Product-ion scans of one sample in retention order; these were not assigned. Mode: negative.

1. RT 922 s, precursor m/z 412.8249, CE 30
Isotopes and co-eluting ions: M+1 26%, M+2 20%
  {82.953, 16}
  {412.825, 999}

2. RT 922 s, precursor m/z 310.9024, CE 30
  {232.925, 21}
  {274.881, 999}
  {292.892, 568}

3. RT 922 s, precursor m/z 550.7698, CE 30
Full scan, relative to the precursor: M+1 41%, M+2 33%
  {52.948, 11}
  {76.083, 12}
  {274.881, 103}
  {300.056, 13}
  {388.874, 11}
  {489.321, 11}
  {508.809, 20}
  {532.759, 538}
  {550.770, 999}

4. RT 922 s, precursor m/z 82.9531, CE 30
  {66.958, 38}
  {82.953, 999}

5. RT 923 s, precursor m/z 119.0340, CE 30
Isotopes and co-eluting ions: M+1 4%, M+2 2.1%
  {57.057, 655}
  {75.872, 729}
  {85.885, 999}
  {94.029, 799}

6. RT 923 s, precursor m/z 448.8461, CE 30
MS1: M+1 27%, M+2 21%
  {370.868, 13}
  {412.825, 999}

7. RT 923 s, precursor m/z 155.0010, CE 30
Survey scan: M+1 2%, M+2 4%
  {58.983, 21}
  {59.013, 999}
  {59.041, 13}
  {136.936, 46}

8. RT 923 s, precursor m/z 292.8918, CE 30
  {232.925, 150}
  {274.881, 999}
  {292.892, 254}

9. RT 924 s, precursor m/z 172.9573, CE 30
  {76.969, 12}
  {136.936, 13}
  {154.822, 14}
  {154.947, 999}
  {172.957, 138}

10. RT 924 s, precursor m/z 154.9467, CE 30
  {58.983, 19}
  {59.013, 999}
  {59.043, 11}
  {136.936, 45}
  {154.947, 378}

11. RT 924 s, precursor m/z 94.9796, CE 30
  {76.969, 999}
  {94.980, 261}

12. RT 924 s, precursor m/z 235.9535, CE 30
  {61.956, 16}
  {61.987, 999}
  {217.909, 47}

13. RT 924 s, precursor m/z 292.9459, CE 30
  {232.925, 160}
  {274.881, 999}

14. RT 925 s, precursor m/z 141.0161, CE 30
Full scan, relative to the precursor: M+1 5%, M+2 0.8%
  {52.824, 53}
  {56.845, 47}
  {57.514, 57}
  {59.013, 999}
  {63.697, 55}
  {65.404, 58}
  {68.325, 53}
  {74.974, 54}
  {75.706, 52}
  {80.511, 50}
  {104.644, 65}
  {117.543, 51}
  {118.357, 59}
  {136.968, 52}

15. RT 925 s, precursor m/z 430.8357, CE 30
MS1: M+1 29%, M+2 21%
  {412.825, 999}

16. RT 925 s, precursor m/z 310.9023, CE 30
  {232.925, 25}
  {274.881, 999}
  {292.892, 573}

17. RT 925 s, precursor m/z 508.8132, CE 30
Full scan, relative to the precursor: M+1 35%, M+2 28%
  {229.839, 7}
  {412.825, 47}
  {472.790, 8}
  {490.802, 400}
  {508.813, 999}

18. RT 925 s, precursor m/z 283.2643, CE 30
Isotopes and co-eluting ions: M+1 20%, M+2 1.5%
  {282.957, 5}
  {283.264, 999}

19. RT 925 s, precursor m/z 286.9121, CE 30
  {232.925, 999}

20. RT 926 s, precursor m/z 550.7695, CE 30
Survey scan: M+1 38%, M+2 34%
  {75.946, 10}
  {81.023, 10}
  {91.866, 10}
  {92.919, 10}
  {95.907, 9}
  {133.034, 10}
  {173.966, 11}
  {198.084, 10}
  {226.864, 12}
  {226.877, 19}
  {274.881, 106}
  {352.860, 10}
  {391.411, 11}
  {449.652, 11}
  {454.216, 11}
  {508.813, 20}
  {512.425, 11}
  {532.759, 492}
  {550.770, 999}

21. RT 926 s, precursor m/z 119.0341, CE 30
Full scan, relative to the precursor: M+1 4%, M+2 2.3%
  {52.531, 758}
  {56.288, 798}
  {68.215, 662}
  {77.520, 671}
  {83.307, 999}
  {92.718, 711}
  {108.808, 677}
  {112.325, 735}

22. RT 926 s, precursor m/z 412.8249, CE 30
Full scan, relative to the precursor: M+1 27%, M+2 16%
  {82.953, 14}
  {370.868, 5}
  {412.825, 999}

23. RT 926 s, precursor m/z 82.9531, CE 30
  {66.958, 34}
  {82.953, 999}

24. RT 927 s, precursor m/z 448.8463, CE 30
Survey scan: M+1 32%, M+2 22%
  {370.868, 16}
  {412.825, 999}

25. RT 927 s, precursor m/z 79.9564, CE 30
  {79.956, 999}

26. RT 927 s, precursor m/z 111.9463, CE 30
  {78.924, 66}
  {79.956, 999}
  {85.882, 80}

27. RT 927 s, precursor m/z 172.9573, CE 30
  {76.969, 11}
  {136.936, 12}
  {154.822, 12}
  {154.947, 999}
  {172.957, 137}

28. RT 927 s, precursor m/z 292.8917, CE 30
  {232.925, 164}
  {274.881, 999}
  {292.892, 254}

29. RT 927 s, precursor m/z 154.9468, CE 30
  {59.013, 999}
  {136.936, 37}
  {154.947, 352}

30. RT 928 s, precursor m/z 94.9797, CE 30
  {76.925, 13}
  {76.969, 999}
  {94.980, 252}

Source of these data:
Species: Mus musculus
MS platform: Thermo Q Exactive HF-X Orbitrap
Preparation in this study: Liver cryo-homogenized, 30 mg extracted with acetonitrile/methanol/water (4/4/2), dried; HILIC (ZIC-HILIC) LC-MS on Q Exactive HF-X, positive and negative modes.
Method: HILIC negative mode
Material: Liver
Extract: acetonitrile/methanol/water 4/4/2
Treatment: fasting 18 h
Genotype: hepatic Pptc7 knockout
Study: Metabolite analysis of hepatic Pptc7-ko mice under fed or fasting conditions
